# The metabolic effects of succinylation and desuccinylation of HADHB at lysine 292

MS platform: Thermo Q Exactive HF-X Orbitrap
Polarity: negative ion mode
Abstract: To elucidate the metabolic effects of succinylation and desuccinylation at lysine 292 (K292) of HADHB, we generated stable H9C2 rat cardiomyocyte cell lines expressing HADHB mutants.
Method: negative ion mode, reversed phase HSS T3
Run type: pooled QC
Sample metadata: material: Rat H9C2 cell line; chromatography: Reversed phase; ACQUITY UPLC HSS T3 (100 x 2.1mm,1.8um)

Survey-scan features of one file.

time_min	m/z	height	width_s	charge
6.99	773.5280	2.0e7	7	1
6.99	146.9957	2.0e7	6	-
6.99	748.5261	2.0e7	18	1
6.99	309.1728	1.9e7	13	1
6.99	306.2208	1.9e7	3	1
6.99	370.2784	1.6e7	22	1
6.99	84.0080	1.3e7	7	-
6.99	746.5079	7.8e6	18	-
6.99	819.5141	6.8e6	7	1
6.99	148.9924	6.4e6	6	-
6.99	106.9795	6.4e6	28	-
7.00	353.2005	1.2e7	6	1
7.00	745.5008	6.7e6	8	-
7.01	433.1411	1.1e7	4	1
7.04	462.3001	1.2e7	4	-
7.05	165.0396	1.5e8	4	-
7.05	325.1841	6.2e7	14	1
7.05	149.0088	2.0e7	4	-
7.05	293.1775	1.9e7	8	1
7.05	166.0391	1.4e7	4	1
7.05	167.0366	1.0e7	4	-
7.05	283.1365	7.6e6	4	1
7.06	199.1690	1.2e8	4	1
7.06	295.2277	1.3e7	10	1
7.06	253.1263	6.6e6	5	1
7.07	106.0396	1.0e8	3	1
7.07	83.0241	6.7e6	5	-
7.09	249.1487	1.7e7	5	-
7.10	250.1437	1.9e8	4	1
7.10	84.0081	1.0e7	4	-
7.11	277.1642	8.4e7	4	1
7.11	337.1859	3.2e7	4	1
7.11	301.1646	9.3e6	4	-
7.11	313.1420	9.2e6	4	1
7.14	299.2576	2.2e7	6	1
7.17	379.3133	3.7e7	4	-
7.17	380.3185	2.4e7	4	1
7.17	439.3377	8.3e6	4	-
7.20	106.0396	8.4e7	3	-
7.20	145.0503	6.8e6	3	-
7.22	297.2420	2.9e7	8	1
7.22	519.2488	6.9e6	4	1
7.24	215.1980	5.5e7	4	1
7.26	145.0509	8.1e6	3	-
7.26	107.0431	6.7e6	6	-
7.27	250.1437	2.3e7	5	1
7.29	301.2178	1.7e7	4	1
7.32	447.0644	6.8e6	8	1
7.34	437.2890	1.1e7	4	1
7.34	413.2465	6.6e6	3	1
7.36	239.0590	7.4e7	4	1
7.36	223.0273	3.9e7	4	1
7.36	165.0396	1.5e7	4	-
7.38	106.0396	1.8e8	4	1
7.38	145.0511	1.1e7	3	1
7.38	131.0350	9.0e6	4	-
7.40	327.2312	2.9e7	4	1
7.40	271.2278	1.9e7	4	1
7.41	229.2138	1.7e8	4	1
7.43	227.2005	6.0e7	5	1
7.49	303.2315	9.5e7	4	1
7.50	299.0259	6.6e6	15	1
7.51	253.2170	4.7e7	6	1
7.51	339.1978	2.7e7	22	1
7.51	407.2477	8.9e6	5	1
7.53	389.2885	1.5e7	4	1
7.53	365.2452	1.0e7	4	1
7.54	329.2487	2.7e7	3	1
7.54	301.2175	1.1e7	5	1
7.58	279.2316	1.2e8	3	1
7.62	106.0396	1.3e8	8	-
7.62	107.0352	1.9e7	5	-
7.62	145.0509	1.6e7	5	1
7.62	131.0350	1.2e7	5	-
7.63	365.2453	2.8e7	4	1
7.63	389.2884	2.3e7	7	1
7.64	241.2161	4.3e7	5	1
7.65	313.2752	2.3e7	4	1
7.65	119.0337	8.0e6	3	-
7.67	107.0431	7.1e6	8	-
7.69	299.0256	6.3e6	6	1
7.70	165.0397	2.2e7	5	-
7.70	305.2483	1.3e7	5	1
7.72	267.2326	1.7e7	5	1
7.72	328.2310	7.6e6	20	-
7.74	83.0241	7.4e6	10	-
7.75	351.1846	3.2e7	4	1
7.77	239.0590	6.1e7	4	1
7.77	223.0274	3.5e7	4	1
7.77	313.0789	1.7e7	4	-
7.80	305.2481	1.5e7	5	1
7.80	311.2942	1.4e7	5	1
7.82	331.2643	1.1e7	4	1
7.84	106.0396	1.9e8	3	1
7.84	145.0510	1.3e7	3	-
7.84	131.0350	9.7e6	3	-
7.84	130.0399	7.3e6	3	-
7.88	365.2450	1.3e7	4	1
7.88	585.5098	1.2e7	4	1
7.89	255.2318	7.2e8	6	1
7.89	511.4716	2.6e7	5	1
7.89	342.2461	1.6e7	11	1
7.89	299.2576	1.3e7	5	1
7.89	313.2750	7.0e6	5	1
7.92	145.0504	1.4e7	5	-
7.92	131.0350	1.1e7	5	-
7.93	83.0239	6.3e6	7	-
7.94	239.0590	2.1e7	6	1
7.94	165.0397	1.6e7	7	-
7.96	106.0397	1.3e8	5	1
7.98	281.2485	4.2e8	5	1
7.98	563.5035	1.2e7	3	1
7.99	537.4864	6.5e6	7	1
8.02	286.2199	8.2e6	4	1
8.05	106.0396	1.9e8	3	1
8.05	145.0510	1.8e7	3	1
8.05	107.0352	1.8e7	4	1
8.05	131.0349	1.5e7	3	1
8.05	130.0399	9.4e6	3	-
8.05	128.0343	8.8e6	4	1
8.05	83.0241	8.7e6	4	-
8.05	157.0510	6.7e6	3	1
8.06	393.2765	1.2e7	5	1
8.06	417.3209	1.2e7	5	1
8.08	307.2646	6.5e6	5	1
8.22	393.2767	2.1e7	5	1
8.22	722.5126	8.5e6	17	1
8.25	269.2487	3.3e7	5	1
8.27	341.3063	6.5e6	5	1
8.42	313.0788	2.7e7	5	-
8.42	165.0396	2.1e7	5	-
8.42	239.0589	1.2e7	5	1
8.42	91.0207	8.4e6	4	-
8.42	314.0777	6.8e6	5	-
8.44	106.0397	2.0e8	9	1
8.44	145.0509	1.9e7	5	1
8.44	107.0352	1.6e7	16	1
8.44	131.0350	1.5e7	5	1
8.44	83.0241	1.2e7	9	1
8.44	130.0399	7.5e6	7	1
8.48	417.3210	1.8e7	5	1
8.48	393.2765	1.1e7	5	1
8.49	269.2487	4.7e7	5	1
8.49	295.2630	9.8e6	5	1
8.63	283.2643	5.8e8	6	1
8.63	567.5314	2.9e7	6	1
8.63	319.2400	6.8e6	5	1
8.64	485.2809	2.8e7	21	1
8.64	567.5379	2.3e7	6	1
8.67	223.0272	8.0e6	22	-
8.68	309.2780	1.8e7	5	1
8.70	106.0396	1.3e8	5	1
8.71	83.0241	1.0e7	3	-
8.73	141.0162	4.0e8	2	-
8.73	885.5493	2.6e8	2	1
8.73	883.5302	1.2e8	2	-
8.73	747.5145	5.0e7	3	-
8.73	748.5250	4.7e7	3	1
8.73	773.5276	4.3e7	3	-
8.73	223.0180	3.2e7	3	-
8.73	509.2895	2.8e7	2	1
8.73	134.0463	2.7e7	2	-
8.73	365.2660	2.5e7	2	-
8.73	483.2730	2.4e7	2	-
8.73	722.5125	2.3e7	5	1
8.73	746.5070	2.0e7	3	-
8.73	750.5415	1.9e7	5	1
8.73	464.3125	1.5e7	3	-
8.73	772.5233	1.1e7	4	-
8.73	776.5598	1.1e7	3	1
8.73	745.4984	1.0e7	3	-
8.73	819.5128	1.0e7	3	1
8.73	771.5224	1.0e7	3	-
8.73	766.5416	7.9e6	5	1
8.73	598.5371	7.5e6	2	-
8.73	700.5317	6.9e6	4	1
8.75	480.3097	1.5e7	5	-
8.75	201.0240	7.5e6	3	-
8.75	314.9784	6.9e6	2	-
8.75	524.2996	6.4e6	5	-
8.76	234.9752	5.9e7	4	-
8.76	217.0020	2.9e7	4	1
8.76	236.9704	2.0e7	4	1
8.76	235.9729	1.3e7	3	-
8.76	325.1847	1.2e7	4	1
8.76	339.1987	1.0e7	4	1
8.76	311.1675	7.3e6	4	1
8.76	231.9785	6.8e6	4	-
8.77	761.5782	1.5e7	7	1
8.77	818.5939	1.3e7	6	1
8.77	790.5583	9.8e6	5	1
8.77	281.2484	9.0e6	16	1
8.77	208.9297	8.9e6	7	-
8.77	816.5752	7.3e6	6	1
8.81	88.0393	9.7e6	10	-
8.81	114.0551	9.7e6	31	-
8.82	89.0234	1.9e7	7	-
8.84	78.9580	1.2e7	5	-
8.86	158.9378	1.2e7	9	1
8.86	87.0077	7.8e6	10	-
8.87	201.9563	1.1e7	10	1
8.90	116.9275	1.5e8	24	1
8.90	117.9275	1.9e7	24	1
8.90	114.9330	8.8e6	22	-
8.92	547.9576	6.8e6	26	1
8.94	88.0393	8.9e6	11	-
8.94	87.0077	8.1e6	5	-
8.97	96.9588	2.0e7	19	-
9.06	89.0234	2.8e7	14	-
9.34	83.0241	6.4e6	5	-
9.48	87.0077	1.1e7	32	-
9.52	89.0234	3.9e7	14	-
9.52	87.0077	1.1e7	3	-
9.86	89.0234	4.0e7	8	-
